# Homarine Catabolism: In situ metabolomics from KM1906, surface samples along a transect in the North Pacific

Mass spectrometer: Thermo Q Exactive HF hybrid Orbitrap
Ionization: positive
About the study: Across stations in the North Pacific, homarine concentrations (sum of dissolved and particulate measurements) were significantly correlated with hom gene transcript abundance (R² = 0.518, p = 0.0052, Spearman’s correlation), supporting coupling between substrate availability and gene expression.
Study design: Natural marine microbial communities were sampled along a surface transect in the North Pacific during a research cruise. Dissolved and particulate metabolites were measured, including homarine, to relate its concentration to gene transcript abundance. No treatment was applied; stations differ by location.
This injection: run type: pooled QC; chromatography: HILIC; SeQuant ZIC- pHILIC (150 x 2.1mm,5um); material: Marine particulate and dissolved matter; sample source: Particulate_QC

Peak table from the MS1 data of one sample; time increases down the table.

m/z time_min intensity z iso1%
95.050 14.04 1.7e5 - -
759.452 14.04 1.5e5 - -
712.952 14.04 1.1e5 - -
83.038 14.04 1.1e5 - -
826.985 14.04 1.1e5 - -
701.859 14.04 8.1e4 - -
597.897 14.04 6.5e4 - -
627.837 14.04 6.4e4 - -
586.962 14.04 6.0e4 - -
653.973 14.04 5.8e4 - -
141.113 14.04 3.9e4 - -
464.877 14.06 2.0e5 - -
134.025 14.06 1.8e5 - -
250.026 14.06 1.7e5 - -
597.959 14.06 1.7e5 - -
765.995 14.06 1.5e5 1 67
708.498 14.06 1.4e5 - -
767.492 14.06 1.4e5 - -
90.526 14.06 1.2e5 - -
462.979 14.06 1.2e5 - -
652.498 14.06 1.1e5 - -
587.861 14.06 9.2e4 - -
610.863 14.06 8.4e4 - -
279.961 14.06 8.1e4 - -
96.056 14.06 6.0e4 - -
424.895 14.06 5.5e4 - -
338.911 14.06 5.0e4 - -
718.833 14.06 4.2e4 - -
511.895 14.07 2.3e5 - -
713.888 14.07 2.2e5 - -
310.953 14.07 2.2e5 - -
577.973 14.07 2.0e5 - -
254.962 14.07 1.7e5 - -
683.830 14.07 1.6e5 - -
498.863 14.07 1.4e5 - -
611.860 14.07 1.4e5 - -
702.857 14.07 1.3e5 - -
651.001 14.07 1.1e5 - -
828.881 14.07 1.1e5 - -
716.835 14.07 8.9e4 - -
217.107 14.07 8.6e4 - -
628.886 14.07 7.0e4 - -
586.811 14.07 6.4e4 - -
536.006 14.07 6.2e4 - -
364.962 14.07 5.5e4 - -
528.857 14.07 5.2e4 - -
232.998 14.07 4.9e4 - -
568.836 14.09 1.9e5 1 40
814.902 14.09 1.8e5 - -
134.027 14.09 1.8e5 - -
512.879 14.09 1.5e5 - -
235.950 14.09 1.1e5 - -
709.496 14.09 1.0e5 - -
280.958 14.09 9.1e4 - -
652.974 14.09 8.7e4 - -
767.967 14.09 7.7e4 1 75
206.991 14.09 6.5e4 - -
347.984 14.09 6.4e4 - -
724.857 14.09 6.3e4 - -
489.926 14.09 6.2e4 - -
602.889 14.09 3.6e4 - -
609.863 14.10 2.2e5 - -
368.905 14.10 2.2e5 - -
249.020 14.10 2.2e5 - -
700.861 14.10 2.0e5 - -
690.971 14.10 1.8e5 - -
114.559 14.10 1.7e5 - -
596.997 14.10 1.7e5 - -
816.949 14.10 1.7e5 1 75
73.532 14.10 1.7e5 - -
701.956 14.10 1.5e5 - -
367.971 14.10 1.5e5 - -
579.871 14.10 1.3e5 - -
122.547 14.10 1.3e5 - -
482.966 14.10 1.2e5 - -
817.850 14.10 1.1e5 - -
227.255 14.10 1.1e5 - -
626.889 14.10 9.4e4 - -
798.824 14.10 8.6e4 - -
645.458 14.10 8.5e4 - -
179.010 14.10 8.4e4 - -
91.543 14.10 8.0e4 - -
285.005 14.10 7.8e4 - -
231.994 14.10 7.4e4 - -
463.925 14.10 7.1e4 - -
816.854 14.10 6.7e4 - -
581.866 14.10 6.0e4 - -
702.456 14.10 5.6e4 - -
296.935 14.10 5.6e4 - -
223.012 14.10 5.4e4 - -
462.929 14.10 5.3e4 - -
438.912 14.10 5.3e4 - -
655.832 14.10 5.2e4 - -
715.886 14.10 4.7e4 - -
585.862 14.12 1.7e5 - -
294.938 14.12 1.6e5 - -
584.814 14.12 1.4e5 - -
625.840 14.12 1.4e5 1 31
384.920 14.12 1.2e5 - -
680.884 14.12 1.1e5 - -
513.893 14.12 9.9e4 - -
710.471 14.12 9.8e4 - -
823.491 14.12 9.5e4 - -
512.844 14.12 8.5e4 - -
652.000 14.12 8.0e4 - -
83.039 14.12 7.5e4 - -
827.946 14.12 7.3e4 - -
701.805 14.12 6.9e4 - -
396.901 14.12 6.7e4 - -
704.852 14.12 6.3e4 - -
768.492 14.12 5.8e4 - -
694.865 14.12 5.5e4 - -
230.085 14.12 4.8e4 - -
370.902 14.12 4.8e4 - -
485.896 14.12 4.8e4 - -
177.948 14.13 1.9e5 - -
535.895 14.13 1.6e5 1 38
395.951 14.13 1.4e5 - -
477.906 14.13 1.1e5 - -
262.034 14.15 2.0e5 - -
368.958 14.15 1.4e5 - -
702.954 14.15 1.3e5 - -
336.002 14.15 7.0e4 - -
247.025 14.15 6.3e4 - -
367.908 14.15 4.4e4 - -
565.890 14.15 4.4e4 - -
264.031 14.15 4.4e4 - -
679.889 14.15 4.3e4 - -
213.969 14.15 4.1e4 - -
91.042 14.15 3.6e4 - -
374.932 14.16 9.5e4 - -
353.927 14.16 8.9e4 - -
396.914 14.18 1.7e5 - -
150.027 14.18 5.6e4 - -
159.065 14.18 3.9e4 - -
543.903 14.19 6.2e4 - -
232.999 14.19 4.9e4 - -
278.012 14.19 4.9e4 - -
479.903 14.21 3.4e4 - -
461.928 14.22 1.2e5 - -
585.876 14.24 8.5e4 - -
261.997 14.24 7.3e4 - -
163.968 14.24 5.3e4 - -
104.050 14.24 4.2e4 - -
553.870 14.24 4.2e4 - -
198.185 14.24 3.1e4 - -
205.993 14.25 5.3e4 - -
195.959 14.27 1.5e5 - -
251.985 14.27 4.6e4 - -
222.967 14.27 4.6e4 - -
61.061 14.27 3.1e4 - -
322.934 14.28 7.7e4 - -
462.929 14.28 5.1e4 - -
138.055 14.28 4.2e4 - -
230.085 14.28 3.6e4 - -
404.987 14.30 6.4e4 - -
227.257 14.30 5.6e4 - -
499.825 14.30 3.7e4 - -
130.050 14.31 9.3e4 - -
353.056 14.31 4.0e4 - -
373.898 14.31 3.9e4 - -
223.012 14.31 3.7e4 - -
536.896 14.31 3.1e4 - -
514.876 14.33 6.3e4 - -
471.883 14.33 4.9e4 - -
424.895 14.33 4.4e4 - -
428.909 14.33 4.2e4 - -
397.915 14.33 3.3e4 - -
281.920 14.34 8.3e4 - -
216.095 14.34 5.8e4 - -
363.960 14.36 1.7e5 - -
223.977 14.36 1.3e5 - -
385.935 14.36 1.1e5 - -
585.862 14.36 7.4e4 - -
381.971 14.36 6.9e4 - -
411.989 14.36 5.6e4 - -
336.326 14.36 4.3e4 - -
64.017 14.36 3.9e4 - -
355.888 14.36 3.9e4 - -
386.931 14.37 9.4e4 - -
365.958 14.37 5.5e4 - -
342.942 14.37 3.7e4 - -
657.831 14.37 3.4e4 - -
111.541 14.37 3.0e4 - -
219.978 14.39 6.8e4 - -
299.931 14.39 4.3e4 - -
324.943 14.39 3.7e4 - -
73.066 14.39 3.3e4 - -
379.938 14.40 7.0e4 - -
400.912 14.40 5.4e4 - -
93.041 14.40 4.5e4 - -
585.876 14.42 4.2e4 - -
228.232 14.42 3.7e4 - -
230.140 14.42 3.6e4 - -
262.985 14.42 3.4e4 - -
162.971 14.42 3.3e4 - -
322.947 14.43 1.1e5 - -
327.994 14.43 6.9e4 - -
244.975 14.43 6.6e4 - -
274.274 14.43 4.7e4 - -
